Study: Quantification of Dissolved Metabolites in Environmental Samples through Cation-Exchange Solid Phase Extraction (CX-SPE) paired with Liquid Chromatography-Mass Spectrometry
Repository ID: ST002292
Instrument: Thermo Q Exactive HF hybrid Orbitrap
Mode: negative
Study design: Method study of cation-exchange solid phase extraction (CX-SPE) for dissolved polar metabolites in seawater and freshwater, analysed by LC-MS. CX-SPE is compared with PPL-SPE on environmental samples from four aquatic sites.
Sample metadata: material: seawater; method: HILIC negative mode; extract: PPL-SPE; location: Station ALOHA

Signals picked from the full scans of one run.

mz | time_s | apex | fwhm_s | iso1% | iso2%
63.991 | 288 | 7.5e4 | 14 | - | -
157.012 | 289 | 5.1e4 | 45 | - | -
211.277 | 289 | 4.8e4 | 44 | - | -
146.965 | 291 | 1.1e5 | 11 | - | -
252.101 | 291 | 6.3e4 | 15 | - | -
94.962 | 291 | 5.2e4 | 35 | - | -
108.995 | 291 | 5.0e4 | 28 | - | -
215.105 | 291 | 3.8e4 | 24 | - | -
273.077 | 292 | 5.8e4 | 18 | - | -
217.836 | 292 | 5.7e4 | 23 | - | -
293.115 | 292 | 4.8e4 | 6 | - | -
299.114 | 292 | 4.1e4 | 5 | - | -
139.032 | 293 | 5.1e4 | 18 | - | -
471.943 | 293 | 5.0e4 | 5 | - | -
101.035 | 293 | 4.6e4 | 227 | - | -
131.044 | 294 | 4.3e4 | 11 | - | -
147.056 | 294 | 4.3e4 | 21 | - | -
313.932 | 295 | 5.5e4 | 26 | - | -
103.039 | 295 | 4.6e4 | 39 | - | -
215.093 | 296 | 1.3e5 | 30 | - | -
61.018 | 296 | 1.0e5 | 7 | - | -
226.801 | 296 | 7.8e4 | 17 | - | -
61.027 | 296 | 7.6e4 | 54 | - | -
211.912 | 296 | 4.4e4 | 27 | - | -
140.985 | 296 | 4.3e4 | 50 | - | -
391.180 | 296 | 4.3e4 | 19 | - | -
351.146 | 296 | 3.9e4 | 35 | - | -
240.089 | 297 | 5.0e4 | 49 | - | -
251.105 | 297 | 4.8e4 | 8 | - | -
281.116 | 297 | 4.3e4 | 41 | - | -
227.202 | 298 | 2.3e5 | 303 | 16 | -
134.046 | 298 | 6.4e4 | 15 | - | -
229.084 | 298 | 6.2e4 | 21 | - | -
257.116 | 298 | 4.9e4 | 21 | - | -
61.010 | 298 | 3.8e4 | 29 | - | -
178.081 | 299 | 2.4e5 | 23 | - | -
381.204 | 299 | 1.2e5 | 300 | - | -
200.173 | 299 | 5.7e4 | 89 | - | -
158.126 | 299 | 4.8e4 | 201 | - | -
136.103 | 299 | 4.6e4 | 8 | - | -
